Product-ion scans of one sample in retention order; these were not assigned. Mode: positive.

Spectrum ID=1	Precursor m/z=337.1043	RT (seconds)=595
(337.103; 999)
(140.988; 159)
(145.017; 147)
(295.146; 131)
(269.925; 123)
(293.082; 119)
(134.104; 115)
(196.056; 92)
(254.880; 92)
(269.064; 92)
(277.149; 92)
(101.101; 88)
(264.861; 88)
(86.103; 84)
(99.991; 84)
(331.212; 84)
(332.223; 84)
(193.193; 80)

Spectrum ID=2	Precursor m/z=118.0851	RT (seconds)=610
(118.084; 999)
(104.034; 91)
(101.952; 57)

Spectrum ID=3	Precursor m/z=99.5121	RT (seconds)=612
(97.009; 999)
(80.936; 588)
(96.992; 323)

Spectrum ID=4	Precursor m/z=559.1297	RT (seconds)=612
(559.131; 999)
(226.037; 41)
(373.093; 38)
(225.044; 35)
(224.063; 32)
(356.998; 26)
(299.093; 24)
(227.038; 23)
(229.087; 22)
(223.061; 21)
(355.068; 17)
(301.061; 16)
(392.398; 16)
(502.353; 16)
(374.071; 16)
(556.224; 15)
(338.851; 15)
(350.875; 14)

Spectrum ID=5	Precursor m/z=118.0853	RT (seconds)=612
(118.085; 999)
(76.934; 188)
(96.994; 100)

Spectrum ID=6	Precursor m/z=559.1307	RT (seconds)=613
(559.131; 999)
(373.099; 47)
(223.063; 29)
(374.093; 21)
(227.042; 18)
(225.062; 17)
(357.069; 12)
(289.044; 12)
(372.096; 11)
(285.005; 10)
(557.230; 10)
(287.012; 9)
(268.998; 9)
(283.046; 9)
(468.805; 8)
(497.173; 8)
(395.473; 7)
(490.303; 7)

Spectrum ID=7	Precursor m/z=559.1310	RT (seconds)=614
(559.132; 999)
(373.103; 38)
(297.085; 33)
(451.833; 27)
(206.943; 26)
(223.065; 26)
(304.957; 23)
(228.038; 22)
(445.754; 22)
(210.114; 20)
(365.071; 19)
(519.719; 19)
(492.855; 18)
(557.376; 18)
(528.520; 17)
(226.057; 16)
(302.065; 16)
(316.950; 16)

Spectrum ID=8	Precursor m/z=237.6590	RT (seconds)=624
(226.150; 999)
(217.145; 616)
(149.012; 430)
(167.017; 329)
(208.147; 232)
(131.002; 178)
(179.107; 108)
(205.108; 97)
(111.113; 66)
(225.004; 43)

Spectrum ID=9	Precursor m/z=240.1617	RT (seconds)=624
(226.150; 999)
(217.146; 931)
(149.011; 642)
(167.023; 431)
(130.999; 347)
(95.084; 144)
(109.103; 114)
(218.145; 108)
(219.140; 98)
(189.054; 80)
(208.143; 80)
(199.146; 72)
(187.030; 68)
(217.831; 68)
(81.064; 66)
(218.071; 64)
(110.108; 60)
(123.116; 60)

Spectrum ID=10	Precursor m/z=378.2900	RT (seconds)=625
(378.291; 999)
(341.306; 203)
(359.250; 139)
(341.235; 120)
(112.029; 74)
(223.046; 60)
(267.270; 59)
(359.319; 55)
(130.999; 51)
(149.013; 45)
(360.249; 42)
(342.308; 39)
(360.320; 31)
(268.268; 29)
(81.066; 27)
(342.234; 27)
(359.198; 24)
(245.155; 23)

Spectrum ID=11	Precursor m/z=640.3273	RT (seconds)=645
(640.326; 999)
(166.049; 739)
(396.253; 603)
(203.070; 310)
(397.256; 113)
(150.055; 111)
(175.037; 86)
(328.191; 85)
(167.052; 73)
(234.110; 67)
(163.147; 55)
(204.072; 53)
(245.080; 51)
(161.133; 51)
(187.038; 47)
(121.028; 37)
(329.197; 32)
(398.261; 29)

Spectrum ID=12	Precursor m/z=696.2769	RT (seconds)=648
(696.280; 999)
(284.057; 266)
(339.107; 188)
(324.091; 166)
(340.110; 94)
(338.105; 87)
(251.066; 84)
(560.139; 80)
(322.115; 78)
(308.095; 75)
(411.273; 67)
(459.068; 59)
(268.060; 58)
(325.091; 58)
(694.508; 58)
(242.040; 55)
(274.954; 55)
(496.299; 55)

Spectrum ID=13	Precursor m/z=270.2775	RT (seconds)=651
(270.280; 999)
(83.085; 104)
(85.083; 104)
(266.048; 104)
(135.008; 100)
(186.005; 96)
(226.259; 87)
(176.047; 78)
(184.077; 78)
(227.070; 78)
(243.114; 70)
(230.085; 48)

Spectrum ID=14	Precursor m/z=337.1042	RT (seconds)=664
(337.101; 999)
(131.075; 112)
(329.881; 103)
(303.060; 84)
(193.090; 71)
(335.132; 61)
(251.126; 58)
(184.016; 55)

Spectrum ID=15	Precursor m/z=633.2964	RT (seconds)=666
(587.254; 999)
(633.294; 894)
(338.103; 555)
(310.106; 286)
(588.259; 265)
(250.158; 204)
(339.105; 100)
(340.113; 88)
(311.110; 78)
(390.133; 67)
(341.119; 60)
(196.111; 47)
(589.265; 47)
(235.132; 43)
(248.153; 43)
(503.190; 42)
(232.133; 38)
(296.055; 37)

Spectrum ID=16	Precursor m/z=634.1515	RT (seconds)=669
(634.150; 999)
(338.102; 842)
(589.271; 316)
(310.107; 305)
(587.258; 249)
(250.160; 212)
(588.253; 158)
(340.118; 135)
(339.109; 115)
(590.279; 98)
(390.131; 76)
(251.165; 56)
(223.061; 54)
(233.123; 53)
(311.112; 46)
(239.059; 43)
(281.066; 42)
(547.228; 41)

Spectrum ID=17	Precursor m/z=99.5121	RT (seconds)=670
(97.010; 999)
(88.007; 519)
(83.062; 268)
(97.030; 260)
(92.944; 189)

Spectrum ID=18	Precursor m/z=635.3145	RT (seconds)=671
(635.310; 999)
(338.103; 856)
(589.270; 624)
(310.108; 365)
(252.173; 284)
(590.275; 247)
(633.295; 210)
(633.144; 201)
(340.117; 194)
(587.254; 138)
(267.056; 120)
(589.214; 112)
(588.262; 99)
(339.096; 84)
(194.094; 80)
(250.157; 68)
(590.205; 68)
(549.239; 67)

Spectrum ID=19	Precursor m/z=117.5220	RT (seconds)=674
(74.937; 999)
(94.941; 840)

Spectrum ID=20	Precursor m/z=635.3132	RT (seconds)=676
(635.313; 999)
(338.103; 656)
(589.269; 482)
(252.177; 310)
(310.107; 277)
(339.107; 176)
(590.277; 176)
(340.116; 155)
(168.077; 66)
(311.105; 66)
(253.181; 65)
(591.277; 58)
(251.164; 54)
(633.294; 46)
(196.118; 46)
(390.127; 44)
(521.202; 44)
(268.057; 40)

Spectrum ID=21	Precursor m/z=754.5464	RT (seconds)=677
(754.546; 999)
(500.315; 21)
(345.242; 20)
(528.322; 18)
(725.189; 16)
(752.549; 14)
(184.054; 13)
(166.058; 12)
(355.244; 12)
(452.919; 12)
(432.941; 11)
(203.050; 11)
(751.808; 11)
(184.072; 10)
(751.520; 10)
(743.711; 10)
(225.044; 10)
(752.037; 10)

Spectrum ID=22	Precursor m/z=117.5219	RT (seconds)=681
(98.958; 999)
(115.963; 736)

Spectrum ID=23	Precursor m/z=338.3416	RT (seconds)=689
(338.347; 999)
(107.085; 216)
(303.309; 156)
(184.166; 143)
(140.062; 130)
(100.079; 121)
(247.235; 121)
(313.872; 112)
(321.999; 108)
(171.167; 99)
(268.914; 99)
(293.831; 99)
(128.117; 95)
(238.071; 95)
(181.162; 91)
(318.377; 87)
(336.325; 87)
(203.185; 82)

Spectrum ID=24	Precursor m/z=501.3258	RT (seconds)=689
(250.160; 999)
(235.134; 230)
(251.160; 180)
(434.755; 65)
(184.886; 58)
(248.147; 58)
(219.062; 55)
(284.828; 55)
(221.118; 51)
(258.107; 51)
(220.095; 48)
(388.756; 48)
(250.226; 46)
(490.767; 46)
(158.961; 42)
(365.172; 39)
(358.739; 37)
(393.937; 37)

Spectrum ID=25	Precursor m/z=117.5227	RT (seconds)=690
(91.054; 999)
(76.934; 958)
(94.942; 541)

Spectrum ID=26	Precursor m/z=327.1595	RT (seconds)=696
(327.163; 999)
(284.297; 472)
(261.896; 340)
(294.181; 327)
(228.894; 285)
(139.991; 272)
(293.186; 264)
(271.098; 230)
(280.914; 221)
(279.904; 213)
(241.046; 208)
(262.902; 204)
(270.087; 187)
(297.117; 187)
(293.682; 170)
(243.886; 166)
(263.888; 166)
(239.070; 162)

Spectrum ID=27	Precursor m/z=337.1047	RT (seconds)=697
(337.103; 999)
(289.854; 150)
(296.344; 86)
(223.196; 77)
(237.163; 73)
(319.206; 73)
(193.065; 70)
(164.880; 67)
(310.856; 67)
(190.880; 64)
(335.189; 64)
(334.887; 57)
(167.151; 51)

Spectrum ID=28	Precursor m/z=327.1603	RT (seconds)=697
(327.163; 999)
(239.073; 229)
(261.891; 222)
(285.112; 179)
(279.909; 169)
(271.102; 166)
(285.297; 163)
(251.915; 159)
(272.096; 133)
(222.861; 120)
(298.127; 120)
(311.147; 110)
(324.090; 103)
(126.969; 100)
(262.893; 100)
(315.248; 96)
(186.875; 86)
(226.098; 86)

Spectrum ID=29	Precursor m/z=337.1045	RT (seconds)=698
(337.105; 999)
(251.003; 121)
(184.888; 101)
(220.819; 101)
(214.879; 97)
(308.899; 97)
(270.845; 84)
(316.236; 84)
(320.205; 84)
(272.841; 80)
(290.861; 77)
(335.115; 70)
(318.277; 67)
(321.308; 67)
(315.106; 60)

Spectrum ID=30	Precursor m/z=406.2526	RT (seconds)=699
(385.744; 999)
(394.746; 933)
(395.244; 757)
(386.243; 637)
(145.047; 563)
(396.219; 259)
(395.748; 234)
(386.730; 226)
(387.749; 226)
(394.222; 218)
(384.179; 214)
(386.933; 210)
(223.096; 206)
(384.717; 193)
(385.391; 189)
(387.234; 177)
(384.237; 173)
(354.189; 164)

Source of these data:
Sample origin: Citrus sinensis
Mass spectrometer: maXis 4G
Preparation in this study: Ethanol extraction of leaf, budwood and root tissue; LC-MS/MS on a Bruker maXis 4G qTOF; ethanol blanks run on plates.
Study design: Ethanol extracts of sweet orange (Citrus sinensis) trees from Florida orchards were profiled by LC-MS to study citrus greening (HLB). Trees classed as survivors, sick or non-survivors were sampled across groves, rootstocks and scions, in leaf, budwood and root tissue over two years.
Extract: ethanol
Strain: Ruby Red scion
Setting: orchard grove
Health: Sick
Disease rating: 4
Genotype: rootstock 897 (Cleo x Flying Dragon Trifoliate)
Material: Roots
Project: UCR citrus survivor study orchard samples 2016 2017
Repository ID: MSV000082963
